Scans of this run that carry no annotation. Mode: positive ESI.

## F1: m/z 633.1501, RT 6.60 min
small (0-15%): 73.008 194.980 223.043 224.048 225.028 226.020 227.021 267.982 283.041 284.997 285.995 286.994 299.050 300.049 301.045 302.042 343.011 355.060 356.060 357.057 358.057 359.015 360.020 361.016 372.089 373.089 630.317
large (15-100%): 633.149

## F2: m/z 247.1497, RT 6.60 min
small (0-15%): 70.027 98.027 103.019 107.029 120.050 125.061 153.042 154.048 165.087 189.092
large (15-100%): 124.057 148.059

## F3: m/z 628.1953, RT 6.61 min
small (0-15%): 73.009 167.030 207.010 224.046 255.215 266.983 281.038 283.253 285.998 286.993 297.070 300.050 301.047 341.005 360.022 361.018 372.093 373.074 625.039
large (15-100%): 223.044 225.025 284.996 299.049 355.059 356.062 357.059 359.017 371.094

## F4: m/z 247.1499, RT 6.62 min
small (0-15%): 83.024 98.025 107.027 120.051 125.062 149.057 165.088 189.095
large (15-100%): 124.057 148.061 154.047

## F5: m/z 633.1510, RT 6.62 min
small (0-15%): 183.124 223.048 224.045 225.027 253.118 281.039 284.993 286.992 299.046 301.047 342.011 356.064 357.059 359.022 631.396
large (15-100%): 633.151

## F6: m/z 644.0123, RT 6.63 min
small (0-15%): 181.059 256.219 312.281 640.595 641.432 641.587
large (15-100%): 255.216 283.249 284.252 311.284 642.424

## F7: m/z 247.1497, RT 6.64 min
small (0-15%): 83.025 107.031 108.028 125.060 131.021 149.058 153.041 165.088 172.090 189.088
large (15-100%): 120.050 124.058 148.061 154.048

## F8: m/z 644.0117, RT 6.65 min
small (0-15%): 256.218 285.259 312.284 313.293 640.587 641.388 641.589 642.326 642.414
large (15-100%): 255.216 283.250 284.251 311.284

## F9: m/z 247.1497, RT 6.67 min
small (0-15%): 70.025 83.022 91.019 98.025 103.021 107.029 108.030 120.051 125.042 125.060 149.063 154.048 165.087 172.091 181.076 189.091
large (15-100%): 124.057 148.061

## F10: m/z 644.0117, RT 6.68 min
small (0-15%): 109.070 197.057 256.216 312.284 641.585 642.427 644.019
large (15-100%): 255.215 283.248 284.252 311.282 640.587

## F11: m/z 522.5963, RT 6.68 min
small (0-15%): 117.036 270.301 520.578
large (15-100%): 522.594

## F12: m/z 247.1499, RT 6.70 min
small (0-15%): 70.028 83.025 98.025 107.030 120.051 125.059 149.061 154.048 165.089 172.088 189.092 228.213
large (15-100%): 124.057 148.061

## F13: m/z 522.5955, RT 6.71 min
small (0-15%): 119.056 270.300 298.330 520.579
large (15-100%): 522.594

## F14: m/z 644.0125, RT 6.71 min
small (0-15%): 229.137 256.219 285.256 305.094 312.288 642.315 644.013
large (15-100%): 255.217 283.248 284.253 311.282 640.589 641.592 642.419

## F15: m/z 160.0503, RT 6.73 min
small (0-15%): 105.034 120.024 131.040
large (15-100%): 115.023 117.026 130.036 132.052 143.045 160.051

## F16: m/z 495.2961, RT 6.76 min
small (0-15%): 184.867 493.213
large (15-100%): 495.296

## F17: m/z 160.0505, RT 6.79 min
small (0-15%): 117.025 118.033 120.025 131.043 132.052 133.053 144.049
large (15-100%): 115.024 130.036 143.046 160.050

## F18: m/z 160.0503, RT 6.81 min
small (0-15%): 103.021 117.026 128.019 131.041 140.023 142.037
large (15-100%): 115.023 130.036 132.053 143.045 160.051

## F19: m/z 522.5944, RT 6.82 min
small (0-15%): 223.080 270.301 298.333 520.581
large (15-100%): 522.594

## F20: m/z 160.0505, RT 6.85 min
small (0-15%): 120.024 140.025 142.038 158.033
large (15-100%): 115.023 117.026 130.036 132.053 143.046 160.050

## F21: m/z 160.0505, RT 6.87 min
small (0-15%): 103.023 118.032 142.039
large (15-100%): 115.024 117.026 130.036 131.042 132.052 143.045 160.051

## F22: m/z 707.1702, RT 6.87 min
small (0-15%): 167.031 223.048 224.048 225.024 225.046 281.038 284.991 285.992 299.050 300.052 301.044 302.044 305.007 342.996 355.061 356.062 357.059 358.059 359.020 360.019 361.018 371.091 372.091 373.090 431.079 537.483 565.522
large (15-100%): 707.171

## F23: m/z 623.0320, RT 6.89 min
small (0-15%): 125.962 269.922 287.934 289.930 290.914 291.926 309.940 329.946 331.943 333.939 351.951 352.935 353.947 373.955 395.959 413.970 457.978 478.980 541.007
large (15-100%): 393.963 415.965 455.981 475.990 477.985 540.004 558.016 623.032

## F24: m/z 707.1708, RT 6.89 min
small (0-15%): 223.044 225.025 225.041 226.021 281.037 283.033 284.994 285.996 286.997 299.048 300.048 301.046 341.008 342.009 343.004 355.062 356.062 357.060 358.055 359.018 359.060 360.021 361.019 371.092 373.090 431.078 537.482
large (15-100%): 707.171

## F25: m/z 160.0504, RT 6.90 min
small (0-15%): 117.026 129.027 131.043 142.036 143.046 144.049
large (15-100%): 115.022 130.037 132.052 160.049

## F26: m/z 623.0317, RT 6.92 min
small (0-15%): 125.962 245.921 269.921 287.934 289.930 290.912 291.924 309.940 329.947 331.944 333.938 349.955 351.950 353.947 373.956 395.958 413.971 415.965 457.978 478.984 541.007
large (15-100%): 393.963 455.982 475.990 477.985 540.004 558.015 623.032

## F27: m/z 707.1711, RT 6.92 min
small (0-15%): 73.008 223.044 224.046 225.040 267.985 283.034 284.998 285.998 286.994 299.051 300.046 301.047 341.005 343.005 355.060 356.059 357.058 358.056 359.017 360.015 361.019 373.088 430.080 431.077 537.500 538.490 607.394
large (15-100%): 707.171

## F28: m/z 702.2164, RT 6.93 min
small (0-15%): 73.008 91.023 149.017 167.031 224.047 281.039 285.995 297.071 300.049 301.046 341.009 361.015 372.093 373.089 430.082 431.083 445.115
large (15-100%): 223.044 225.025 284.997 299.048 355.059 356.060 357.058 359.019 360.019 371.093 429.082

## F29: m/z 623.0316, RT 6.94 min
small (0-15%): 125.962 269.922 287.934 289.929 290.914 291.924 311.934 329.947 331.943 333.940 351.950 353.946 373.955 395.958 415.966 457.978 541.005
large (15-100%): 393.963 413.970 455.982 475.989 477.985 540.003 558.015 623.031

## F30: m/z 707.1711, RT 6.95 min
small (0-15%): 167.029 223.045 224.046 225.024 225.041 226.025 284.997 285.994 286.990 299.048 300.050 301.047 343.003 355.059 356.060 357.061 358.063 359.018 360.020 361.017 372.093 373.094 430.079 437.185 551.328 608.400 663.455
large (15-100%): 707.169

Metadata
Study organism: Skin microbe isolates
MS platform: impact HD
Preparation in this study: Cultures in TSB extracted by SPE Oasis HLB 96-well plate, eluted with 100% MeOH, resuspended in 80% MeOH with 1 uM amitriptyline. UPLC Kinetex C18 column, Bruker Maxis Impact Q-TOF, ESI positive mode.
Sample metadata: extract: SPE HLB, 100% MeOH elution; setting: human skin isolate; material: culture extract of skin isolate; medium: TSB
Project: Human Skin Microbiome Isolates
